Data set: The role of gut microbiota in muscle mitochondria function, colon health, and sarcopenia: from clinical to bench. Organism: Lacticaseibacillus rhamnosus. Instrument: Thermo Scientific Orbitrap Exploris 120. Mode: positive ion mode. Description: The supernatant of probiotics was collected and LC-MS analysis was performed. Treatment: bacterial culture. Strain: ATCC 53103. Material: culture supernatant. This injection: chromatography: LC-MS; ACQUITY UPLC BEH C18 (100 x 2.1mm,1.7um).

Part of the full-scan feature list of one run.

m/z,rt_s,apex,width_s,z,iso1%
357.2,52,4.9e7,7,1,10
630.4,52,3.9e7,11,1,26
615.7,52,3.7e7,11,-,-
616.1,52,3.3e7,13,-,-
631.1,52,2.7e7,11,-,-
348.7,52,2.2e7,7,-,-
616.4,52,1.9e7,14,-,-
958.6,52,1.3e7,7,-,-
77.4,52,1.1e7,7,-,-
349.2,52,8.3e6,5,-,-
86.7,52,8.0e6,9,-,-
399.2,53,2.7e8,7,1,11
399.7,53,1.1e8,7,1,6
390.7,53,4.2e7,7,1,13
630.7,53,3.7e7,11,1,11
645.8,53,2.0e7,13,-,-
391.2,53,1.7e7,9,-,-
357.7,53,1.6e7,8,-,-
167.1,54,1.9e7,6,1,10
245.1,54,9.2e7,6,1,11
181.1,54,2.2e7,5,-,-
212.1,54,1.5e7,5,1,11
195.1,54,1.4e7,5,-,-
276.1,54,1.1e7,5,1,14
645.4,55,2.9e7,30,-,-
370.7,56,2.7e7,9,-,-
371.2,56,1.0e7,8,-,-
379.2,56,1.2e8,9,1,10
740.5,56,1.0e8,7,1,39
185.1,56,2.2e7,5,1,12
959.1,56,1.7e7,31,1,27
824.5,57,8.7e7,7,1,38
379.7,57,4.3e7,9,-,-
958.6,57,1.9e7,27,1,71
170.1,57,1.8e7,4,-,-
421.3,58,2.5e8,10,1,12
421.8,58,1.0e8,10,-,-
412.7,58,2.1e7,10,-,-
645.1,58,2.8e7,29,1,33
235.1,60,7.6e8,3,-,-
401.3,60,1.0e8,12,-,-
784.5,60,3.4e7,12,1,45
111.0,61,3.1e8,2,1,7
83.0,61,8.0e7,2,1,4
251.1,61,5.7e7,7,1,13
498.3,61,4.9e7,2,1,14
476.3,61,4.1e7,2,-,-
456.3,61,2.4e7,2,1,19
498.8,61,2.4e7,2,-,-
520.3,61,1.1e7,3,-,-
392.7,61,1.1e7,11,-,-
175.1,61,8.8e6,3,-,-
456.8,61,8.6e6,3,-,-
553.3,61,8.1e6,2,-,-
235.1,62,7.6e8,3,1,13
868.5,63,3.2e7,13,1,45
434.8,64,9.4e6,10,-,-
401.8,64,3.8e7,12,-,-
285.1,64,1.3e7,7,1,15
402.3,64,1.2e7,13,-,-
443.3,65,2.5e8,11,1,11
443.8,65,1.1e8,11,1,6
423.3,67,9.1e7,10,1,12
423.8,67,3.8e7,11,-,-
660.1,67,2.9e7,16,1,11
659.8,67,2.8e7,24,1,30
660.4,67,1.7e7,23,-,-
212.1,68,1.1e7,5,-,-
165.1,69,1.0e7,10,-,-
828.5,71,1.8e7,9,1,42
215.1,71,1.3e7,5,1,9
465.3,71,1.6e8,13,1,15
465.8,71,7.6e7,13,-,-
245.1,71,2.3e7,6,1,10
912.5,71,2.0e7,9,1,48
736.4,71,1.9e7,11,1,37
675.1,71,1.3e7,18,-,-
74.1,71,1.0e7,9,1,9
199.1,72,8.4e6,8,1,19
377.2,73,8.5e6,13,1,12
445.3,75,5.8e7,9,1,13
445.8,75,2.5e7,9,-,-
487.3,75,1.0e8,11,1,17
487.8,75,4.9e7,10,1,9
237.1,75,2.9e7,7,1,12
674.4,75,1.9e7,17,-,-
136.1,76,5.9e7,6,1,6
872.5,77,1.1e7,9,-,-
956.6,78,1.4e7,7,-,-
219.1,81,1.0e7,5,1,9
104.1,82,1.5e7,3,-,-
114.1,83,7.3e7,2,-,-
824.5,85,1.1e7,10,1,39
137.0,85,3.6e7,7,1,5
981.1,86,1.2e7,32,-,-
980.6,86,1.1e7,12,1,73
268.1,87,4.5e8,3,-,-
467.3,87,2.2e7,19,1,17
467.8,87,1.1e7,17,-,-
114.1,87,3.2e8,6,1,4
509.3,87,6.1e7,11,1,16
227.1,87,3.6e7,5,1,7
509.8,87,3.2e7,9,1,9
269.1,89,5.4e7,7,1,11
489.8,90,1.0e7,11,-,-
531.3,93,5.1e7,10,1,18
443.3,93,3.2e7,11,1,16
531.8,93,2.9e7,10,-,-
674.8,93,2.6e7,10,-,-
674.4,93,2.6e7,10,1,29
489.3,93,2.1e7,11,1,17
675.1,93,1.6e7,10,-,-
443.8,93,1.5e7,9,-,-
1002.6,93,1.0e7,17,1,55
1003.1,93,1.0e7,9,1,28
229.1,95,1.2e7,5,-,-
689.5,97,2.4e7,15,1,14
689.8,97,1.5e7,15,-,-
511.3,97,1.4e7,10,1,14
689.1,98,2.4e7,15,1,29
553.8,98,1.8e7,11,1,11
465.8,98,1.3e7,12,1,9
235.1,100,9.1e7,2,-,-
553.3,100,3.1e7,11,1,19
465.3,100,2.7e7,12,1,18
235.1,102,1.9e8,3,1,12
704.5,102,1.6e7,15,-,-
102.1,102,9.6e6,31,-,-
704.1,103,2.4e7,16,1,14
703.8,103,2.1e7,15,1,33
166.1,103,1.2e7,5,1,6
575.3,103,2.1e7,7,1,18
718.8,103,2.0e7,15,1,14
719.1,103,1.2e7,17,1,6
575.9,103,1.2e7,7,1,12
487.8,103,1.1e7,10,1,11
533.3,103,8.4e6,8,-,-
718.5,104,1.7e7,16,1,43
195.1,107,1.2e7,5,1,12
261.1,108,4.4e7,4,1,10
283.1,108,9.6e6,5,1,9
733.5,109,1.4e7,16,-,-
733.1,109,1.2e7,16,1,42
597.4,109,1.0e7,7,1,24
733.8,109,9.5e6,17,-,-
748.2,110,1.0e7,13,1,15
229.1,110,8.4e6,5,-,-
112.0,111,1.2e7,4,-,-
747.8,111,9.2e6,13,1,41
301.1,111,2.0e7,5,1,14
290.1,111,1.3e7,7,1,10
205.1,111,8.0e6,5,1,7
115.1,112,5.3e7,4,1,5
251.1,113,8.2e7,5,1,10
228.1,113,1.0e7,4,-,-
200.1,115,1.1e7,6,1,13
298.1,115,8.2e6,6,-,-
209.1,119,5.4e7,4,1,11
231.2,120,2.9e7,5,1,11
518.3,121,3.5e7,9,1,19
518.8,121,1.7e7,11,1,10
496.3,121,1.7e7,13,-,-
496.8,121,8.2e6,12,-,-
540.3,125,6.5e7,8,1,21
540.8,125,3.6e7,7,1,8
227.1,126,9.3e6,4,1,21
562.3,127,1.0e8,9,1,20
562.8,127,5.8e7,9,1,9
291.1,127,1.0e7,6,1,11
559.1,127,9.2e6,5,1,25
137.0,128,1.9e7,5,1,6
269.1,128,9.6e6,5,1,13
537.2,129,1.1e7,4,-,-
584.4,131,1.6e8,9,1,21
628.4,131,2.8e8,7,1,26
606.4,131,2.5e8,5,1,23
628.9,131,1.7e8,10,1,8
606.9,131,1.5e8,5,1,10
584.9,131,9.2e7,9,1,9
842.2,131,1.3e7,4,1,16
827.5,131,1.2e7,3,1,26
827.9,131,1.1e7,3,-,-
827.2,131,1.1e7,3,1,50
173.1,131,9.5e6,3,-,-
842.5,131,8.7e6,4,-,-
841.9,132,1.0e7,4,1,48
195.1,133,4.3e7,4,1,9
856.9,133,1.3e7,4,1,14
871.6,133,1.1e7,4,1,17
856.5,133,1.1e7,4,1,53
857.2,133,8.6e6,4,-,-
871.2,133,8.6e6,3,1,41
871.9,133,8.4e6,4,-,-
314.1,134,3.2e7,4,1,10
239.1,134,1.1e7,3,1,11
885.9,135,8.0e6,5,1,42
651.9,136,2.4e7,7,-,-
915.6,137,1.2e7,3,1,22
124.0,137,1.1e7,3,1,5
915.9,137,1.0e7,3,-,-
900.9,137,9.3e6,4,1,24
915.2,137,9.2e6,3,1,57
650.4,138,2.6e8,11,1,28
672.9,138,2.5e8,6,-,-
650.9,138,1.7e8,10,-,-
74.7,138,1.6e7,7,-,-
72.3,138,1.3e7,10,-,-
930.3,138,1.2e7,3,1,22
944.9,138,1.0e7,5,1,21
929.9,138,9.8e6,3,1,63
930.6,138,9.8e6,3,-,-
694.4,138,4.3e8,5,1,30
672.4,138,3.8e8,6,1,27
694.9,138,2.8e8,5,1,13
717.9,138,3.6e7,7,-,-
77.2,138,1.7e7,5,-,-
945.3,138,1.1e7,3,-,-
944.6,138,8.3e6,3,1,50
716.4,140,3.7e8,7,1,32
716.9,140,2.8e8,7,-,-
738.9,140,2.2e8,7,1,14
79.6,140,1.7e7,7,-,-
738.4,141,2.9e8,7,1,35
782.5,141,7.1e7,2,-,-
82.1,141,1.4e7,7,-,-
760.5,143,2.1e8,8,1,33
761.0,143,1.6e8,8,1,16
782.5,143,1.4e8,9,1,40
783.0,143,1.2e8,11,1,19
84.5,143,1.0e7,7,-,-
527.7,144,4.1e7,10,1,16
487.2,144,3.7e7,4,1,20
528.0,144,3.3e7,9,-,-
513.0,144,2.6e7,9,1,14
528.3,144,2.0e7,9,-,-
513.3,144,1.9e7,10,-,-
498.3,144,1.3e7,10,-,-
513.7,144,1.1e7,7,-,-
498.6,144,9.3e6,8,-,-
263.1,144,1.1e7,3,1,12
244.1,144,8.9e6,4,-,-
804.5,146,1.1e8,9,1,39
805.0,146,8.3e7,9,1,19
826.5,146,8.3e7,8,1,37
827.0,146,6.4e7,8,1,19
542.7,146,3.8e7,10,1,8
543.0,146,2.0e7,10,-,-
557.0,147,5.6e7,10,1,15
557.3,147,4.6e7,10,-,-
557.7,147,2.4e7,10,-,-
542.3,148,4.7e7,11,-,-
572.0,148,4.6e7,10,-,-
212.1,148,3.1e7,5,1,11
572.4,148,2.6e7,9,-,-
572.7,148,8.8e6,9,-,-
848.5,149,4.8e7,9,1,48
849.0,149,4.6e7,9,1,19
870.5,149,3.6e7,9,1,47
871.0,149,3.5e7,9,1,19
587.0,149,2.3e7,10,-,-
893.5,149,1.3e7,9,-,-
586.4,150,4.7e7,10,-,-
586.7,150,4.4e7,9,-,-
229.2,150,1.2e7,3,-,-
571.7,150,5.5e7,10,-,-
601.7,150,1.8e7,9,-,-
616.4,150,1.6e7,8,-,-
602.0,150,8.4e6,9,-,-
225.1,151,2.0e7,3,-,-
587.4,153,8.2e6,9,-,-
601.0,154,4.0e7,9,-,-
601.4,154,3.8e7,9,-,-
615.7,154,3.4e7,8,1,19
616.0,154,3.1e7,8,-,-
892.5,154,2.6e7,9,-,-
893.0,154,2.3e7,7,-,-
914.5,154,1.7e7,9,1,47
915.0,154,1.5e7,7,1,23
659.7,154,8.9e6,7,1,27
217.1,154,8.4e6,4,-,-
630.4,155,2.1e7,8,1,22
630.7,155,1.9e7,8,1,10
631.1,155,1.2e7,8,-,-
255.2,156,4.4e7,4,1,14
645.1,156,1.4e7,7,1,23
645.4,156,1.4e7,7,-,-
936.6,156,9.1e6,8,1,52
937.1,156,8.0e6,8,1,21
166.1,156,5.4e8,3,1,10
120.1,156,1.2e8,3,1,8
289.2,156,3.5e7,4,1,18
188.1,159,1.2e8,3,1,12
205.1,159,8.8e7,3,1,13
130.1,159,5.4e7,3,-,-
70.1,159,1.0e7,3,1,6
112.1,159,9.0e6,3,1,6
132.1,160,3.3e8,4,1,8
284.1,160,2.1e7,4,1,12
152.1,160,8.1e6,4,-,-
86.1,160,1.5e8,4,1,5
104.1,163,1.0e8,5,1,5
402.2,163,1.2e7,3,1,16
446.3,163,9.3e6,3,1,23
221.2,164,5.0e7,3,1,10
235.2,164,1.4e8,2,1,11
118.1,165,2.8e8,4,1,5
246.2,166,9.0e6,5,-,-
132.1,166,2.5e8,3,1,6
257.1,166,1.0e7,5,1,11
86.1,167,1.1e8,3,1,5
247.2,167,2.2e7,7,1,11
229.2,167,1.1e7,3,1,11
530.3,168,1.0e7,5,1,29
270.2,168,9.5e6,3,-,-
652.4,171,1.9e7,3,1,34
674.4,171,1.4e7,4,1,34
241.2,172,2.1e7,3,-,-
242.2,174,2.7e7,3,1,13
215.1,176,5.6e7,2,1,11
212.1,176,4.7e7,3,1,10
395.2,176,8.2e6,2,-,-
256.2,178,2.3e7,3,1,12
395.2,178,1.3e7,3,1,16
175.1,178,8.7e6,9,1,6
237.1,179,1.2e7,3,1,12
366.2,180,1.4e7,3,1,18
276.2,180,1.1e7,3,-,-
300.1,180,3.0e7,4,1,13
118.1,181,1.8e8,3,1,6
72.1,181,8.1e7,3,1,4
254.2,181,7.3e7,2,-,-
269.2,181,2.1e7,3,1,12
328.1,182,2.8e7,3,1,15
165.1,182,2.3e7,3,-,-
310.1,182,9.2e6,2,1,17
183.1,182,8.2e6,3,-,-
255.2,182,2.5e7,3,-,-
138.9,185,1.0e7,5,1,1
332.9,186,6.8e7,4,1,7
234.9,186,5.3e7,4,1,4
626.8,186,2.6e7,3,1,15
528.8,186,2.5e7,3,1,12
430.9,186,1.5e7,4,1,10
628.8,186,1.2e7,3,1,12
530.8,186,1.1e7,3,1,10
724.8,186,8.4e6,3,1,15
192.0,186,2.8e7,3,1,6
116.1,186,1.8e7,4,-,-
387.9,186,1.1e7,3,1,10
583.9,186,8.7e6,3,1,16
681.9,186,8.2e6,3,1,17
176.9,188,1.1e7,7,-,-
196.0,188,8.7e6,2,1,9
158.1,190,2.0e7,4,1,6
254.2,193,2.6e7,5,1,11
294.2,193,1.3e7,5,-,-
226.2,195,1.2e7,2,-,-
226.2,197,6.4e7,3,1,12
217.1,197,2.0e7,3,1,9
85.1,197,1.6e7,3,-,-
594.3,199,8.2e6,3,1,31
280.1,200,1.3e7,4,1,11
187.1,201,4.4e7,2,1,9
288.2,201,1.2e7,3,1,13
230.2,203,1.0e7,3,1,11
134.0,205,3.8e7,4,-,-
298.0,205,5.1e7,3,1,8
462.0,205,2.2e7,3,1,11
544.0,205,2.1e7,3,1,13
626.0,205,1.5e7,3,1,16
380.0,205,1.3e7,3,1,8
708.0,205,1.1e7,3,1,17
327.1,205,9.7e6,3,-,-
568.0,205,9.1e6,3,1,12
351.0,206,4.7e7,6,1,8
597.0,206,2.8e7,5,-,-
679.0,206,1.6e7,5,-,-
761.0,206,1.0e7,4,-,-
105.0,207,9.2e7,7,1,2
269.0,208,2.0e8,7,1,7
187.0,208,7.2e7,7,1,4
433.0,208,5.3e7,6,-,-
515.0,208,4.1e7,5,1,15
539.0,208,1.5e7,5,1,15
328.0,208,1.4e7,3,1,8
457.0,208,1.4e7,6,1,10
375.0,208,1.3e7,7,1,7
621.0,208,1.2e7,5,1,24
703.0,208,1.0e7,5,1,21
164.0,209,2.6e7,4,1,4
293.0,209,2.1e7,7,-,-
227.0,209,1.7e7,7,1,6
129.0,209,1.3e7,6,-,-
184.1,210,3.6e7,3,1,7
228.1,210,1.8e7,5,-,-
162.1,211,1.3e8,3,1,7
146.1,213,5.3e7,2,1,5
274.2,213,1.4e7,3,1,11
129.1,214,1.1e7,3,-,-
166.1,215,8.5e7,2,1,6
